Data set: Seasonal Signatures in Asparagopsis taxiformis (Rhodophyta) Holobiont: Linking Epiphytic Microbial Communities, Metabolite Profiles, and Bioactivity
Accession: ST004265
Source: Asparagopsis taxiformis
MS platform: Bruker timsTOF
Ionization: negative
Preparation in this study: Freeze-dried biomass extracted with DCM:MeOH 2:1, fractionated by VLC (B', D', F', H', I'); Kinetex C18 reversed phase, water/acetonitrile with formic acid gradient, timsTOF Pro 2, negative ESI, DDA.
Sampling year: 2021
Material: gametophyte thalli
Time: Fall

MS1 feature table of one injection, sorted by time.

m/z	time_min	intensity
383.175	7.77	1.5e3
263.165	7.81	3.0e3
566.346	7.85	2.8e3
604.322	7.85	2.0e3
706.472	7.91	2.3e3
481.296	7.91	1.8e3
506.324	7.93	2.9e3
327.291	7.95	1.6e3
331.288	7.95	1.1e3
367.163	8.02	1.8e3
421.149	8.06	2.1e3
537.328	8.11	2.9e3
443.302	8.11	1.8e3
327.291	8.15	2.1e3
397.307	8.15	1.9e3
339.291	8.17	1.9e3
594.377	8.18	2.1e3
419.317	8.20	1.8e3
480.309	8.26	2.4e3
833.540	8.26	2.1e3
134.973	8.26	1.9e3
558.400	8.31	2.1e3
489.268	8.31	1.6e3
443.141	8.38	2.6e3
345.283	8.38	1.9e3
327.273	8.40	1.3e3
116.972	8.42	1.4e3
469.236	8.44	1.6e3
783.525	8.46	1.8e3
691.286	8.49	1.4e3
511.328	8.51	2.5e3
327.179	8.53	1.1e3
403.288	8.60	1.7e3
427.379	8.64	3.0e3
154.947	8.64	2.0e3
665.392	8.64	1.6e3
447.347	8.66	1.7e3
365.218	8.70	2.6e3
465.224	8.70	2.2e3
404.293	8.75	1.9e3
308.197	8.75	1.4e3
481.331	8.78	2.9e3
683.436	8.80	1.2e3
637.432	8.83	1.9e3
144.965	8.83	1.7e3
523.217	8.83	1.3e3
672.292	8.87	2.9e3
172.958	8.87	1.8e3
305.249	8.87	1.6e3
496.281	8.87	1.4e3
239.060	8.90	3.0e3
521.219	8.92	2.3e3
489.190	8.92	1.2e3
621.404	8.94	2.6e3
411.258	8.94	2.5e3
855.492	8.97	2.4e3
373.202	8.97	2.1e3
525.211	8.97	1.9e3
357.319	8.97	1.5e3
688.313	8.97	1.4e3
161.100	8.97	1.4e3
640.302	8.97	1.4e3
666.302	8.97	1.2e3
943.372	9.00	3.0e3
297.244	9.00	1.9e3
411.169	9.06	2.7e3
371.065	9.06	2.3e3
425.185	9.06	2.0e3
534.381	9.09	2.7e3
689.521	9.15	2.1e3
237.915	9.15	1.6e3
124.924	9.18	2.9e3
126.922	9.18	2.9e3
815.587	9.18	1.8e3
138.940	9.18	1.7e3
140.938	9.21	1.6e3
945.387	9.25	2.1e3
443.141	9.25	1.3e3
869.508	9.28	2.1e3
172.910	9.31	2.8e3
221.154	9.31	2.0e3
680.617	9.31	1.1e3
580.494	9.34	2.4e3
947.403	9.34	2.4e3
127.002	9.34	1.7e3
469.229	9.34	1.4e3
865.567	9.37	1.7e3
575.453	9.40	2.3e3
801.566	9.40	1.9e3
457.259	9.40	1.3e3
357.247	9.40	1.3e3
282.280	9.43	1.8e3
665.440	9.47	2.4e3
652.286	9.50	2.2e3
537.393	9.50	1.9e3
488.259	9.50	1.2e3
448.239	9.53	1.1e3
720.294	9.56	2.2e3
328.286	9.56	1.7e3
339.236	9.56	1.3e3
625.558	9.68	2.1e3
540.271	9.72	1.9e3
651.448	9.72	1.4e3
666.302	9.75	2.4e3
435.296	9.75	2.0e3
345.015	9.75	1.6e3
237.099	9.75	1.5e3
536.294	9.78	2.2e3
595.384	9.78	2.1e3
282.281	9.78	1.6e3
909.575	9.78	1.5e3
696.613	9.78	1.3e3
493.388	9.81	1.9e3
305.003	9.81	1.8e3
732.592	9.81	1.3e3
612.271	9.84	3.0e3
999.626	9.84	2.9e3
421.281	9.84	2.3e3
563.248	9.84	1.9e3
457.258	9.84	1.3e3
468.249	9.84	1.2e3
176.949	9.87	1.8e3
471.273	9.87	1.3e3
442.265	9.93	2.9e3
481.302	9.93	2.7e3
517.263	9.93	1.5e3
591.337	9.93	1.3e3
943.462	9.97	1.5e3
239.060	10.03	2.9e3
889.588	10.03	1.6e3
556.269	10.09	1.6e3
626.271	10.12	2.9e3
818.307	10.12	2.8e3
493.389	10.12	2.6e3
653.511	10.15	2.3e3
562.445	10.15	1.6e3
702.304	10.22	1.2e3
807.533	10.25	2.1e3
887.464	10.28	2.3e3
603.466	10.31	2.3e3
496.283	10.31	2.0e3
391.021	10.31	1.8e3
609.594	10.31	1.0e3
144.965	10.34	2.2e3
476.276	10.34	2.1e3
405.037	10.34	1.9e3
411.257	10.37	2.2e3
631.461	10.37	1.6e3
785.497	10.41	2.2e3
789.565	10.41	1.7e3
935.594	10.41	1.4e3
294.180	10.41	1.4e3
688.930	10.41	1.2e3
639.520	10.41	1.1e3
885.572	10.44	2.9e3
214.835	10.44	2.8e3
433.263	10.44	1.8e3
523.338	10.44	1.7e3
681.470	10.47	2.3e3
927.469	10.53	2.5e3
979.464	10.53	1.8e3
357.247	10.53	1.8e3
489.381	10.53	1.6e3
993.479	10.56	2.6e3
421.149	10.56	2.4e3
969.434	10.56	2.2e3
344.279	10.56	2.0e3
811.513	10.56	1.9e3
736.289	10.56	1.8e3
297.244	10.56	1.7e3
689.511	10.56	1.6e3
420.153	10.56	1.5e3
837.569	10.56	1.5e3
357.014	10.56	1.4e3
410.265	10.56	1.4e3
381.195	10.56	1.1e3
172.910	10.60	2.0e3
469.228	10.60	1.9e3
171.103	10.60	1.5e3
236.105	10.60	1.3e3
791.364	10.60	1.1e3
487.269	10.63	2.7e3
727.411	10.63	2.6e3
695.474	10.63	2.6e3
710.264	10.63	2.3e3
801.571	10.63	1.9e3
749.458	10.63	1.8e3
221.155	10.63	1.4e3
688.951	10.63	1.2e3
688.814	10.63	1.1e3
751.455	10.66	2.9e3
365.284	10.66	2.9e3
549.422	10.66	2.5e3
760.620	10.66	2.2e3
282.280	10.66	2.2e3
735.441	10.66	2.2e3
725.412	10.66	1.6e3
591.464	10.66	1.6e3
131.945	10.66	1.4e3
791.543	10.66	1.4e3
404.327	10.66	1.3e3
746.345	10.69	2.7e3
395.389	10.69	2.1e3
605.477	10.69	2.0e3
689.436	10.69	1.9e3
731.437	10.72	2.6e3
815.587	10.72	2.3e3
750.455	10.72	2.2e3
732.331	10.72	2.1e3
562.440	10.72	2.1e3
765.556	10.72	2.1e3
345.283	10.72	2.0e3
751.537	10.72	2.0e3
487.365	10.72	1.6e3
609.438	10.72	1.5e3
733.435	10.72	1.5e3
737.563	10.72	1.5e3
702.886	10.72	1.4e3
275.054	10.72	1.3e3
627.520	10.75	2.8e3
726.625	10.75	2.6e3
773.633	10.75	2.2e3
740.641	10.75	2.2e3
124.991	10.75	2.1e3
669.604	10.75	1.9e3
601.355	10.75	1.9e3
174.841	10.75	1.8e3
539.391	10.75	1.7e3
703.023	10.75	1.6e3
359.262	10.75	1.5e3
659.379	10.75	1.5e3
629.369	10.75	1.5e3
994.481	10.75	1.4e3
702.447	10.75	1.4e3
613.505	10.75	1.3e3
817.569	10.75	1.3e3
703.189	10.75	1.3e3
606.448	10.75	1.2e3
713.426	10.75	1.2e3
614.537	10.78	2.9e3
718.899	10.78	2.0e3
569.283	10.78	1.9e3
719.742	10.78	1.8e3
718.865	10.78	1.8e3
719.851	10.78	1.7e3
680.449	10.78	1.6e3
480.306	10.78	1.6e3
702.417	10.78	1.4e3
705.474	10.78	1.4e3
755.528	10.82	2.9e3
647.306	10.82	2.9e3
719.593	10.82	2.8e3
425.185	10.82	2.5e3
696.614	10.82	2.4e3
779.516	10.82	2.2e3
194.906	10.82	2.2e3
661.579	10.82	2.0e3
705.508	10.82	1.8e3
732.592	10.82	1.8e3
538.396	10.82	1.8e3
671.295	10.82	1.7e3
625.399	10.82	1.6e3
753.547	10.82	1.5e3
443.142	10.85	2.7e3
596.376	10.85	2.3e3
502.419	10.85	2.0e3
645.576	10.85	1.9e3
755.426	10.85	1.7e3
383.175	10.88	2.6e3
253.093	10.88	2.6e3
187.877	10.88	2.5e3
611.453	10.88	2.1e3
179.038	10.88	2.0e3
656.309	10.88	1.8e3
816.586	10.88	1.7e3
691.286	10.88	1.7e3
749.542	10.88	1.6e3
732.439	10.88	1.5e3
645.513	10.91	2.4e3
527.447	10.91	2.2e3
731.627	10.91	2.0e3
657.334	10.91	1.7e3
145.033	10.91	1.7e3
691.522	10.91	1.6e3
313.113	10.91	1.4e3
703.153	10.91	1.3e3
311.117	10.94	2.6e3
833.677	10.94	2.6e3
724.456	10.94	2.0e3
688.471	10.94	1.4e3
688.828	10.94	1.4e3
689.440	10.94	1.3e3
511.260	10.97	2.0e3
114.949	10.97	1.5e3
710.493	10.97	1.5e3
702.411	10.97	1.2e3
365.219	11.00	2.9e3
288.779	11.00	2.7e3
692.579	11.00	2.4e3
688.921	11.00	1.3e3
702.433	11.00	1.1e3
237.099	11.03	2.9e3
418.343	11.03	2.6e3
722.422	11.03	2.6e3
531.373	11.03	2.5e3
735.526	11.03	2.4e3
578.479	11.03	1.9e3
163.044	11.03	1.5e3
768.428	11.03	1.3e3
265.148	11.03	1.3e3
703.301	11.03	1.1e3
736.439	11.06	2.4e3
1001.640	11.06	2.0e3
170.845	11.06	1.8e3
554.362	11.06	1.8e3
199.170	11.06	1.8e3
758.399	11.06	1.7e3
129.056	11.06	1.5e3
509.458	11.06	1.5e3
749.457	11.06	1.3e3
461.350	11.06	1.2e3
127.001	11.09	2.9e3
611.385	11.09	2.8e3
218.831	11.09	2.7e3
196.843	11.09	2.7e3
693.488	11.09	2.0e3
582.358	11.09	1.9e3
540.329	11.09	1.8e3
725.501	11.09	1.5e3
171.103	11.09	1.4e3
688.114	11.09	1.1e3
486.273	11.12	2.1e3
779.575	11.12	2.0e3
721.547	11.12	1.9e3
339.200	11.12	1.7e3
770.488	11.12	1.4e3
565.440	11.12	1.4e3
781.513	11.12	1.3e3
277.182	11.12	1.3e3
689.207	11.12	1.2e3
239.094	11.14	2.4e3
673.509	11.14	2.2e3
688.459	11.14	1.4e3
688.264	11.14	1.3e3
708.581	11.14	1.2e3
681.490	11.14	1.2e3
659.429	11.17	2.7e3
292.892	11.17	1.8e3
198.840	11.17	1.7e3
861.573	11.17	1.6e3
271.229	11.17	1.5e3
469.229	11.17	1.5e3
275.055	11.17	1.5e3
688.493	11.17	1.4e3
797.545	11.17	1.4e3
506.898	11.20	2.9e3
131.944	11.20	2.2e3
232.925	11.20	1.9e3
282.252	11.22	1.3e3
172.910	11.22	1.3e3
326.270	11.24	1.9e3
465.431	11.26	2.1e3
556.302	11.26	2.0e3
361.257	11.26	1.3e3
496.282	11.29	3.0e3
405.037	11.29	1.9e3
680.376	11.29	1.5e3
654.539	11.33	1.8e3
639.520	11.35	2.1e3
420.187	11.37	1.2e3
973.385	11.42	1.4e3
566.479	11.47	2.9e3
316.890	11.47	2.3e3
997.609	11.47	2.0e3
720.295	11.47	1.7e3
234.921	11.52	2.4e3
258.918	11.56	1.2e3
256.923	11.58	1.5e3
380.848	11.60	2.4e3
284.260	11.62	2.8e3
163.096	11.62	2.3e3
440.814	11.62	2.1e3
442.810	11.62	1.8e3
332.287	11.62	1.5e3
174.954	11.65	2.4e3
299.878	11.65	1.5e3
305.032	11.67	2.6e3
182.937	11.67	1.3e3
124.966	11.70	2.7e3
324.873	11.70	2.5e3
302.870	11.70	2.3e3
156.943	11.70	2.2e3
202.891	11.70	1.7e3
524.779	11.70	1.4e3
174.887	11.72	2.4e3
340.833	11.72	1.6e3
160.935	11.74	2.9e3
500.779	11.74	1.7e3
303.036	11.74	1.7e3
420.971	11.76	2.5e3
